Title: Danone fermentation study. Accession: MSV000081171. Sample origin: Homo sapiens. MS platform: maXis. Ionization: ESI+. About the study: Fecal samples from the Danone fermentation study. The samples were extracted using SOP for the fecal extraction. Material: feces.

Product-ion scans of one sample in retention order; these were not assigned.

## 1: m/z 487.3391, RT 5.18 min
mass | I(rel)
105.033 | 71
161.094 | 69
187.146 | 71
191.171 | 90
215.136 | 92
230.926 | 77
232.899 | 71
235.171 | 98
237.149 | 100
247.116 | 87
262.895 | 119
264.043 | 71
275.160 | 71
280.890 | 71
326.882 | 74
342.864 | 74
358.170 | 135
406.853 | 84
426.173 | 71
444.104 | 71
476.928 | 92
487.337 | 1000

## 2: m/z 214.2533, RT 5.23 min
mass | I(rel)
84.958 | 59
125.978 | 118
133.929 | 62
136.066 | 70
145.104 | 62
146.994 | 59
156.135 | 56
174.956 | 59
176.015 | 68
188.973 | 59
190.934 | 73
197.043 | 62
201.933 | 68
211.011 | 54
214.256 | 1000

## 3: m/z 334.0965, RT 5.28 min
mass | I(rel)
105.034 | 119
149.060 | 1000
150.063 | 122
179.000 | 31
197.011 | 48
215.023 | 48
334.097 | 331

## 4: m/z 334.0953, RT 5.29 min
mass | I(rel)
105.033 | 133
149.059 | 1000
150.063 | 109
160.990 | 22
197.014 | 29
215.021 | 40
334.098 | 171

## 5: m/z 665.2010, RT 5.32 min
mass | I(rel)
149.092 | 79
154.946 | 76
161.999 | 68
274.897 | 68
275.077 | 76
337.103 | 1000
338.115 | 258
347.216 | 82
348.222 | 79
350.160 | 76
353.083 | 269
355.212 | 68
405.053 | 71
418.033 | 116
451.037 | 105
453.240 | 76
466.030 | 91
470.051 | 85
544.140 | 133
568.043 | 74
601.027 | 71
643.127 | 71

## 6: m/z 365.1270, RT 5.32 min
mass | I(rel)
105.034 | 688
123.122 | 875
134.015 | 969
139.122 | 531
163.079 | 625
164.922 | 656
191.056 | 844
201.986 | 813
243.095 | 625
266.292 | 594
291.124 | 531
303.018 | 719
318.929 | 1000
355.845 | 594
362.955 | 562
363.184 | 719

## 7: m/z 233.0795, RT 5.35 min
mass | I(rel)
105.031 | 79
172.956 | 33
197.012 | 77
209.040 | 50
209.071 | 123
210.066 | 48
211.858 | 48
214.979 | 42
215.008 | 72
229.989 | 51
233.080 | 1000

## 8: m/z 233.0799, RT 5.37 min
mass | I(rel)
75.044 | 24
105.035 | 101
135.044 | 20
148.985 | 36
160.992 | 48
169.043 | 25
190.112 | 26
197.012 | 43
209.066 | 188
209.096 | 26
210.932 | 24
211.915 | 36
211.951 | 32
213.093 | 32
218.067 | 38
221.082 | 29
233.078 | 1000

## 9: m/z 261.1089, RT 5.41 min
mass | I(rel)
148.897 | 109
150.992 | 60
164.869 | 63
171.020 | 69
172.951 | 54
200.926 | 80
207.092 | 74
216.166 | 80
221.031 | 54
229.012 | 71
234.158 | 69
245.068 | 143
261.110 | 1000

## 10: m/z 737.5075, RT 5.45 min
mass | I(rel)
161.020 | 101
181.088 | 53
184.074 | 74
203.142 | 58
209.219 | 163
245.112 | 82
262.858 | 58
285.290 | 82
337.107 | 192
355.245 | 55
359.250 | 62
469.066 | 60
499.091 | 65
530.817 | 67
543.954 | 62
597.010 | 53
633.069 | 62
694.027 | 58
699.080 | 53
719.118 | 53
720.019 | 55
737.499 | 1000

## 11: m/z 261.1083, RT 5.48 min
mass | I(rel)
105.035 | 46
154.949 | 140
164.921 | 49
172.952 | 112
175.147 | 52
190.916 | 80
201.009 | 77
212.980 | 63
217.101 | 57
229.954 | 75
241.907 | 77
244.863 | 54
261.110 | 1000

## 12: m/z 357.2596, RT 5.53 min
mass | I(rel)
101.061 | 109
105.043 | 59
135.046 | 68
149.061 | 74
163.054 | 71
163.081 | 192
175.095 | 100
192.888 | 71
205.071 | 53
218.859 | 53
255.093 | 71
267.886 | 56
279.257 | 56
283.277 | 71
288.939 | 77
312.029 | 71
333.064 | 77
333.993 | 97
341.122 | 59
354.935 | 80
355.282 | 118
357.261 | 1000

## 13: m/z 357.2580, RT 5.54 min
mass | I(rel)
101.059 | 72
105.034 | 49
115.962 | 75
121.103 | 58
134.104 | 68
146.002 | 56
163.068 | 154
176.970 | 54
215.116 | 54
240.928 | 75
245.802 | 63
266.174 | 75
272.979 | 61
298.105 | 70
301.232 | 70
314.984 | 63
317.032 | 79
333.120 | 61
334.923 | 54
345.187 | 51
355.284 | 203
357.262 | 1000

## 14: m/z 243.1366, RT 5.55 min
mass | I(rel)
83.087 | 96
91.053 | 96
105.037 | 104
159.014 | 81
213.976 | 78
219.018 | 70
228.995 | 100
232.081 | 133
243.135 | 1000

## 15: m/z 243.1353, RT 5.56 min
mass | I(rel)
85.102 | 230
95.048 | 46
105.039 | 57
114.055 | 48
156.102 | 64
169.193 | 59
173.076 | 105
196.972 | 53
200.988 | 48
203.008 | 55
209.941 | 44
243.137 | 1000

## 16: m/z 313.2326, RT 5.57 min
mass | I(rel)
105.032 | 121
118.922 | 28
139.152 | 22
149.059 | 1000
218.188 | 27
268.281 | 23
282.094 | 28
287.987 | 22
311.245 | 22
313.234 | 329

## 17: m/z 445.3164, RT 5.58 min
mass | I(rel)
109.087 | 102
130.086 | 71
150.063 | 56
154.935 | 56
175.148 | 93
184.898 | 59
242.991 | 53
254.848 | 53
266.893 | 87
270.916 | 65
333.819 | 68
336.156 | 93
351.150 | 68
359.243 | 77
368.191 | 53
385.128 | 81
398.408 | 90
399.233 | 62
408.141 | 81
411.230 | 68
443.087 | 59
445.315 | 1000

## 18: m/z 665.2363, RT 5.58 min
mass | I(rel)
119.015 | 77
127.051 | 53
132.925 | 65
161.121 | 74
265.161 | 58
268.053 | 51
337.104 | 821
338.111 | 53
339.093 | 53
351.122 | 1000
352.127 | 148
353.126 | 53
360.894 | 51
366.147 | 116
367.140 | 51
401.118 | 56
406.405 | 74
420.846 | 60
491.712 | 79
553.888 | 51
624.001 | 53
662.613 | 56

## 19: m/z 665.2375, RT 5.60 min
mass | I(rel)
116.065 | 65
176.031 | 65
220.871 | 62
272.931 | 135
332.212 | 68
337.106 | 766
338.106 | 192
351.122 | 1000
352.131 | 189
413.823 | 82
451.049 | 62
462.536 | 93
466.257 | 65
554.039 | 76
564.949 | 73
568.066 | 82
571.124 | 65
611.311 | 65
626.224 | 82
645.237 | 65
660.043 | 70
663.425 | 141

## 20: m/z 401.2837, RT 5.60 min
mass | I(rel)
137.030 | 35
150.063 | 35
163.080 | 46
211.015 | 50
213.089 | 43
214.890 | 48
215.022 | 48
217.057 | 41
267.045 | 37
274.905 | 52
276.909 | 48
277.981 | 54
282.275 | 60
287.962 | 66
323.118 | 77
348.216 | 48
364.739 | 68
366.055 | 52
399.073 | 135
399.279 | 72
399.320 | 62
401.287 | 1000

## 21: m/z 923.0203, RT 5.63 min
mass | I(rel)
247.933 | 123
250.909 | 61
256.967 | 45
319.931 | 61
320.925 | 38
321.928 | 78
341.934 | 60
433.942 | 104
451.957 | 48
453.941 | 33
454.931 | 38
545.962 | 37
565.960 | 121
566.957 | 34
657.970 | 73
675.972 | 51
677.977 | 322
678.977 | 50
789.991 | 504
790.992 | 78
808.007 | 52
923.014 | 1000

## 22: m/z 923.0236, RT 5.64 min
mass | I(rel)
227.924 | 61
245.933 | 60
247.934 | 152
250.912 | 111
259.933 | 45
319.938 | 64
321.930 | 149
341.945 | 49
411.938 | 79
431.947 | 47
433.945 | 138
451.954 | 70
453.947 | 54
543.960 | 44
545.950 | 52
565.966 | 245
657.967 | 71
675.983 | 55
677.977 | 441
789.992 | 585
790.996 | 96
923.017 | 1000

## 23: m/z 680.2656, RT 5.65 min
mass | I(rel)
96.134 | 55
142.092 | 40
145.109 | 34
149.067 | 35
177.115 | 28
199.122 | 34
235.039 | 28
243.103 | 54
252.935 | 35
266.021 | 29
319.948 | 29
337.107 | 442
338.105 | 137
339.130 | 28
363.850 | 36
365.137 | 1000
366.142 | 354
423.244 | 28
440.913 | 37
631.009 | 30
638.916 | 51
678.418 | 41

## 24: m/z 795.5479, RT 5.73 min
mass | I(rel)
142.044 | 65
196.046 | 56
233.072 | 58
308.143 | 58
337.106 | 72
338.106 | 74
343.999 | 78
389.186 | 76
406.046 | 76
416.511 | 63
480.064 | 81
539.911 | 63
544.991 | 61
648.423 | 74
656.550 | 83
701.019 | 65
737.532 | 58
741.491 | 70
751.066 | 72
769.053 | 74
769.878 | 67
795.549 | 1000

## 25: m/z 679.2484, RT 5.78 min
mass | I(rel)
337.103 | 1000
338.107 | 216
339.105 | 24
365.137 | 785
366.139 | 224
480.082 | 21

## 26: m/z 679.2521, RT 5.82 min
mass | I(rel)
337.106 | 1000
338.107 | 154
365.135 | 709
366.142 | 78
367.154 | 20
441.242 | 22
676.401 | 35
676.894 | 21

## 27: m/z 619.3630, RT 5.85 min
mass | I(rel)
133.979 | 67
149.062 | 77
163.077 | 51
168.974 | 75
188.007 | 103
197.011 | 57
245.921 | 54
257.034 | 57
331.963 | 57
337.029 | 54
337.099 | 98
427.246 | 51
519.079 | 82
529.324 | 69
540.031 | 62
566.818 | 77
571.652 | 69
573.359 | 198
576.835 | 77
577.008 | 159
590.705 | 62
619.368 | 1000

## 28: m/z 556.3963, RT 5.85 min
mass | I(rel)
117.090 | 46
133.083 | 101
198.970 | 46
234.194 | 60
242.284 | 1000
243.287 | 197
262.909 | 60
297.242 | 91
337.103 | 75
348.124 | 58
365.137 | 53
406.165 | 48
438.988 | 48
456.045 | 58
460.284 | 55
494.995 | 55
498.748 | 50
510.908 | 55
514.237 | 55
523.260 | 65
538.071 | 60
551.004 | 65

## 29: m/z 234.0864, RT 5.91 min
mass | I(rel)
95.053 | 536
106.034 | 339
109.097 | 411
136.923 | 589
168.939 | 411
172.954 | 536
191.030 | 482
192.945 | 339
193.932 | 286
194.131 | 536
197.012 | 339
198.011 | 500
215.022 | 1000
216.021 | 357
221.033 | 625

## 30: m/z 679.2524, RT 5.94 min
mass | I(rel)
337.105 | 546
338.109 | 119
365.136 | 1000
366.139 | 210
367.145 | 39
